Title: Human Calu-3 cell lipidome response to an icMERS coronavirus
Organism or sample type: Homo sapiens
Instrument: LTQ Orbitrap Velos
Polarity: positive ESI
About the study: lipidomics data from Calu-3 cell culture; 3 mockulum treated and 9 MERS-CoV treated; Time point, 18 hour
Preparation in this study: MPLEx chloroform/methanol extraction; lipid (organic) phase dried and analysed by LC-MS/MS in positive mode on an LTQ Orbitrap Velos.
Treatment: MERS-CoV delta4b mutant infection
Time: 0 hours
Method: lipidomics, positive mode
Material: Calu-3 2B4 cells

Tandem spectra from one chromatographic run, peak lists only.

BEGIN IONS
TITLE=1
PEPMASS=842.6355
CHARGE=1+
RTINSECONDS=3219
184.0320 31
655.6356 15
656.7525 21
657.7241 100
783.6646 8
784.8076 33
END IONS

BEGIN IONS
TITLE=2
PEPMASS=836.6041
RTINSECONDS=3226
183.9853 74
184.9893 17
185.9878 5
651.6343 100
749.6921 5
754.7031 5
END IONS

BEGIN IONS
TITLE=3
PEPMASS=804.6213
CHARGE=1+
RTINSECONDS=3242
605.6189 100
621.5272 4
649.5677 29
745.5714 20
746.6372 41
END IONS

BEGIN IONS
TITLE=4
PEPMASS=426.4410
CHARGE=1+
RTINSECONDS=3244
111.0813 6
114.0458 8
121.0650 6
125.1517 7
137.1636 7
151.0002 5
155.1340 5
184.2324 5
212.1638 5
255.2495 12
259.3194 12
284.8983 11
296.2993 5
316.2637 5
328.4090 6
333.2926 4
337.3497 7
340.1461 9
366.3695 37
368.7699 4
371.2545 10
384.3746 7
391.6915 4
398.6684 10
408.4718 94
409.4450 100
418.3130 5
END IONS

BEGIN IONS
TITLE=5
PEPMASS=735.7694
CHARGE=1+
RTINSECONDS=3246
184.0733 29
185.0770 4
350.2456 4
361.2737 12
368.3888 100
369.3919 98
376.2615 5
387.2893 27
END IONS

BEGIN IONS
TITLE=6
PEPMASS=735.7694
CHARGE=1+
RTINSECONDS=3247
350.2596 13
368.4396 100
369.4161 98
376.2977 16
387.2903 6
718.5909 5
END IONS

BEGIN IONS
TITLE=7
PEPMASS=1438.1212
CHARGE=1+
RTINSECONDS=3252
690.6599 7
691.8726 12
692.6703 100
706.6498 10
746.6543 75
747.6680 9
760.6509 13
929.7102 12
1379.2131 5
END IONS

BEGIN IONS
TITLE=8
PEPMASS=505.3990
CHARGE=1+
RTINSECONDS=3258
149.1902 5
283.2570 5
351.4162 7
417.4738 4
447.4756 9
459.7516 5
469.4560 11
487.5539 100
488.4872 14
END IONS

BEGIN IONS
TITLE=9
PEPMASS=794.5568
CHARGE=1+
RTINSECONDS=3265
183.9903 100
184.9752 16
611.5728 19
651.6445 9
652.6691 49
653.6296 80
735.5337 93
END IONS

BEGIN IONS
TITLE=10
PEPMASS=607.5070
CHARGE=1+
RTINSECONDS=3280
265.3229 9
267.2723 5
279.2575 100
309.2686 5
495.4100 6
551.4014 33
589.6828 12
END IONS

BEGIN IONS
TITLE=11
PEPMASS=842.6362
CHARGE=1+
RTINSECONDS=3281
464.2937 5
631.7027 6
643.4498 8
655.5876 10
656.6823 14
657.6379 100
659.5958 5
701.7003 4
782.6527 11
783.5653 59
784.7172 41
824.6443 6
END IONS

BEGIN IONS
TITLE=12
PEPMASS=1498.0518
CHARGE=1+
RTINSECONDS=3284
714.7266 4
716.9354 6
731.7852 14
732.6553 58
746.7997 9
749.8187 5
766.6473 100
767.7584 13
780.7800 20
782.5039 15
792.7280 17
949.8649 16
950.8107 9
END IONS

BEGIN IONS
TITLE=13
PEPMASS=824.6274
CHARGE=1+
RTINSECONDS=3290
183.9831 59
184.9449 21
186.0245 10
198.1327 6
625.6566 45
639.6757 100
641.6400 4
656.8425 4
683.6573 6
723.5879 12
742.6525 28
765.6627 40
766.6491 72
806.7841 10
807.7140 4
END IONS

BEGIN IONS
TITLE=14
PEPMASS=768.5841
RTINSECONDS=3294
183.9882 100
184.9700 17
526.3773 4
527.3903 6
627.5646 8
709.6127 21
END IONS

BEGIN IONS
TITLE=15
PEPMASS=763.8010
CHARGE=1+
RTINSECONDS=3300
184.0733 100
185.0768 25
186.0776 18
382.4048 11
578.5246 4
665.4540 11
END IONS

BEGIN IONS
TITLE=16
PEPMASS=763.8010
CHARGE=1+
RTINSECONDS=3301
382.4241 100
578.6116 14
705.5445 44
END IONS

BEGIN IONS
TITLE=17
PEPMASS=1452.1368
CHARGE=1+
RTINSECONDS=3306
717.9063 8
718.7208 100
732.7660 11
734.6976 68
735.6786 5
748.6844 13
917.7378 9
1393.2029 4
END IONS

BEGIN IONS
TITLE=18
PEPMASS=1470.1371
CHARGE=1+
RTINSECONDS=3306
124.9997 11
184.0733 100
185.0769 12
END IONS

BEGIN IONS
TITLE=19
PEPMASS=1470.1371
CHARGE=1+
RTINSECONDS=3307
734.6265 79
735.6140 100
736.6072 21
748.6169 10
749.6584 13
917.5985 5
918.6611 6
1409.9995 5
END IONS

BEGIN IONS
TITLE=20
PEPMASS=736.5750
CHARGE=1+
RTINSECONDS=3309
184.0105 100
184.9922 29
185.9906 10
END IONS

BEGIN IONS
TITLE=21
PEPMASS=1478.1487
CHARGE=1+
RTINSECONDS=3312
717.7040 5
718.7008 100
732.7445 11
734.6815 22
735.7633 4
743.6881 5
744.7082 33
760.6926 73
761.6602 6
774.7296 15
943.7897 10
1419.2380 7
END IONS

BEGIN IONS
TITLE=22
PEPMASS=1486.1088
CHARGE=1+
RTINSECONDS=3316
583.6873 6
667.4985 5
692.7258 8
693.6732 9
708.5875 10
718.7422 100
720.4939 5
724.6375 6
726.7395 16
732.8966 24
742.6794 60
743.2938 11
744.7383 63
756.7664 24
768.7931 99
770.8429 7
775.1594 9
782.7374 34
794.9418 8
803.8455 5
853.3646 4
900.9497 7
901.8356 17
928.1270 8
END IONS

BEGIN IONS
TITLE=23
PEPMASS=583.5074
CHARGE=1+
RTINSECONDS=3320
187.1618 5
201.2031 5
203.2198 8
261.3028 6
267.3210 6
269.2246 23
271.3040 5
277.3342 7
279.2780 100
285.3067 13
287.2842 6
491.5968 14
509.7205 9
547.7062 6
565.6193 30
END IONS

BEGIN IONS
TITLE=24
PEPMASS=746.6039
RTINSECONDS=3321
184.0547 73
185.0302 12
386.3811 7
481.3391 4
605.6190 18
623.6385 8
703.6117 100
END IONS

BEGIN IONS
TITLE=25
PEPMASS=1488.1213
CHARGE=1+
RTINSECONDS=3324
599.7687 11
669.6788 7
718.7874 8
719.6615 17
720.8630 19
723.6228 17
728.5699 5
742.4526 4
744.6898 100
745.7227 8
756.8282 10
757.9916 7
758.7694 26
769.0452 26
769.8126 31
770.6931 26
775.1522 6
781.7153 10
782.7146 17
786.0005 11
794.8568 11
795.8796 7
868.7954 8
909.6453 10
1402.0881 6
1429.4351 21
END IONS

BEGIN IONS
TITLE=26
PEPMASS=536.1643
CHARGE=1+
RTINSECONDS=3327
147.0657 14
149.0449 49
167.0555 6
221.0845 14
223.0639 11
239.0952 4
281.0513 100
299.0620 71
326.9661 13
341.0179 16
344.9767 17
359.0288 11
415.0371 50
END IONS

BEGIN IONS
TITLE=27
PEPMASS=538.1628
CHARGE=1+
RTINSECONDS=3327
147.0657 22
149.0449 74
150.0438 10
151.0416 23
167.0553 10
221.0847 17
223.0663 14
225.0581 6
281.0514 85
282.0518 41
283.0486 100
299.0618 64
300.0624 29
301.0593 75
326.9650 7
328.9628 15
341.0170 8
342.0194 6
343.0159 20
344.9767 9
345.9766 8
346.9739 22
359.0291 5
361.0266 14
415.0359 13
416.0375 16
417.0351 89
505.1058 6
END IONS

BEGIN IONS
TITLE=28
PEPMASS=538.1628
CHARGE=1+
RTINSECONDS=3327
281.0374 8
282.0303 4
283.0340 11
505.1368 39
521.1191 100
END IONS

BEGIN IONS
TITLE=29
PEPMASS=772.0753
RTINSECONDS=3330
183.9748 100
184.9713 13
630.6196 4
729.5458 24
END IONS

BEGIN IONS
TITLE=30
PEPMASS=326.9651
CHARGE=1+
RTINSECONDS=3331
157.1646 4
174.9740 39
189.1971 6
221.2617 16
251.0514 100
253.1731 7
266.1364 23
267.1800 10
268.0671 10
284.2406 8
297.1004 8
308.3751 30
309.3261 29
END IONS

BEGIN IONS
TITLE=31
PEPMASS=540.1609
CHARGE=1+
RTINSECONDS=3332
147.0654 17
149.0449 54
149.0624 12
150.0438 13
151.0415 45
223.0792 10
225.0597 11
281.0514 34
282.0517 32
283.0483 100
284.0487 36
285.0454 41
299.0612 20
300.0620 21
301.0593 74
302.0598 28
303.0566 30
328.9635 10
330.9606 11
343.0151 13
345.0133 11
346.9745 14
348.9728 14
361.0255 12
363.0239 11
417.0353 27
418.0353 22
419.0329 75
END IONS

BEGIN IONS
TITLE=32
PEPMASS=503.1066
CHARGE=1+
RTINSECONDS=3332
147.0658 29
149.0450 100
167.0555 12
221.0845 26
239.0952 8
281.0514 91
299.0620 62
326.9661 26
341.0179 22
344.9768 39
359.0289 15
415.0372 51
END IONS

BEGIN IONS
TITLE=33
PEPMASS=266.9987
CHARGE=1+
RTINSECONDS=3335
224.9789 100
END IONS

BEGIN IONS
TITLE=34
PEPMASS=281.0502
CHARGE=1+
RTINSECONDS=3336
248.9884 2
265.0201 26
266.9992 6
281.0514 100
END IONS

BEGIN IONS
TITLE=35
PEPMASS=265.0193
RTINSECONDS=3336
222.9768 1
265.0199 100
END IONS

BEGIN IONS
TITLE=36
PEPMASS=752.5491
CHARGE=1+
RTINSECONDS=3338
267.3256 5
361.2848 8
362.3077 13
363.3045 7
364.2922 79
365.2642 100
366.2560 46
387.3095 30
388.3062 51
389.3141 37
390.3058 34
391.2912 52
392.2923 30
733.7064 8
734.6260 48
END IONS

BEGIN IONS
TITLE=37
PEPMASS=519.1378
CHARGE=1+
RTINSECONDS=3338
147.0656 20
149.0449 61
167.0547 7
221.0841 16
223.0648 5
225.0422 5
281.0509 100
299.0613 65
326.9658 16
341.0168 14
344.9769 24
359.0273 10
415.0371 23
END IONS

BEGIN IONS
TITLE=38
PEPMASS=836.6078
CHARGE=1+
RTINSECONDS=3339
184.0078 100
184.9891 12
651.6371 11
END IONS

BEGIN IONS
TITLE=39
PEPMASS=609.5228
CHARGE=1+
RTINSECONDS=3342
199.1644 5
201.1462 4
261.3064 4
267.1177 5
269.2560 6
277.2480 4
279.2529 100
285.2659 5
287.3365 5
305.2497 22
311.3196 8
355.1835 6
517.5686 5
535.6349 7
573.6075 5
591.5888 33
END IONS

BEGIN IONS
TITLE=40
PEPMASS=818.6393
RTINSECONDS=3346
183.9593 100
552.4426 5
633.6157 24
677.5523 21
720.6395 5
758.7943 10
759.6351 33
760.6334 66
800.8069 6
END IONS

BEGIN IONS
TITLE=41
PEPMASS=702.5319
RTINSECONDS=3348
337.2937 16
338.2990 27
339.3224 17
364.3031 73
365.3043 100
366.2876 57
561.6174 10
684.6031 27
END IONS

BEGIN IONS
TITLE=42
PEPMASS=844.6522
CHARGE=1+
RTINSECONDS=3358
184.0915 7
659.7696 21
661.7320 4
703.7257 6
784.7017 13
785.7162 64
786.7217 100
826.6375 5
END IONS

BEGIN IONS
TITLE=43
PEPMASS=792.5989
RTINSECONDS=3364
184.0735 76
341.3055 4
651.5350 100
652.5394 14
END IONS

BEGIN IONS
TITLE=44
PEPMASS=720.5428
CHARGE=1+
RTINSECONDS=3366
184.0733 100
185.0767 14
186.0779 5
579.5255 22
END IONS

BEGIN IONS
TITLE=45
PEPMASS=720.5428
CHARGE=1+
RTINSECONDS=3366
184.0629 8
577.6992 11
578.7241 29
579.6673 100
END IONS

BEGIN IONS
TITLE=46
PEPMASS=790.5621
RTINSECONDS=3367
184.0277 90
185.0057 39
186.0093 28
187.0667 5
605.6554 100
731.6219 34
END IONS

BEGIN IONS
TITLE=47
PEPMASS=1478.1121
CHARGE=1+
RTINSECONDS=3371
498.4473 6
692.5598 18
693.6661 19
694.6411 6
718.7223 51
719.6768 100
720.6637 54
732.6968 36
733.7449 6
734.6622 6
744.9599 12
745.7388 14
746.7026 13
748.5917 28
749.6421 7
760.6482 36
761.7512 49
762.6653 45
774.6915 12
775.7218 23
786.7749 6
787.7368 10
788.8625 9
802.7067 7
930.0751 4
943.7278 10
944.8584 9
1421.2432 17
END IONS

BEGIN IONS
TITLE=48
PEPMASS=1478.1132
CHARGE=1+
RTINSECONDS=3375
692.7680 38
693.6371 40
718.7772 60
719.8013 100
732.8423 12
733.7220 8
734.7264 14
744.8761 16
745.7352 11
746.7150 4
760.7783 46
761.7884 63
763.0758 10
774.8565 15
786.8362 21
787.8038 36
800.8011 6
902.6301 4
918.0251 8
926.9966 5
943.7854 6
945.0558 6
970.9326 5
1420.0170 13
1420.6523 7
END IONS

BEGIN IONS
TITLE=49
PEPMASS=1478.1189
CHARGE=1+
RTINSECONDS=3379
692.6494 35
718.0617 14
718.7020 100
732.7456 15
734.5962 7
744.7201 13
746.6580 8
748.8243 7
760.6945 79
761.7789 8
774.7408 14
786.7833 22
787.8576 7
901.8152 5
943.8488 8
1418.3059 5
1419.1235 8
END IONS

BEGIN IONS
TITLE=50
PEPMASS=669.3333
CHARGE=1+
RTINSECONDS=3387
277.2272 11
295.2417 96
339.9686 38
650.9703 9
652.2742 100
END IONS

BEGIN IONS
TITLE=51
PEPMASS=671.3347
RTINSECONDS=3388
266.3125 5
277.2703 7
295.2956 65
296.3105 29
340.0484 12
341.0602 11
342.1003 24
652.1785 6
652.7820 5
653.8032 39
654.5019 100
END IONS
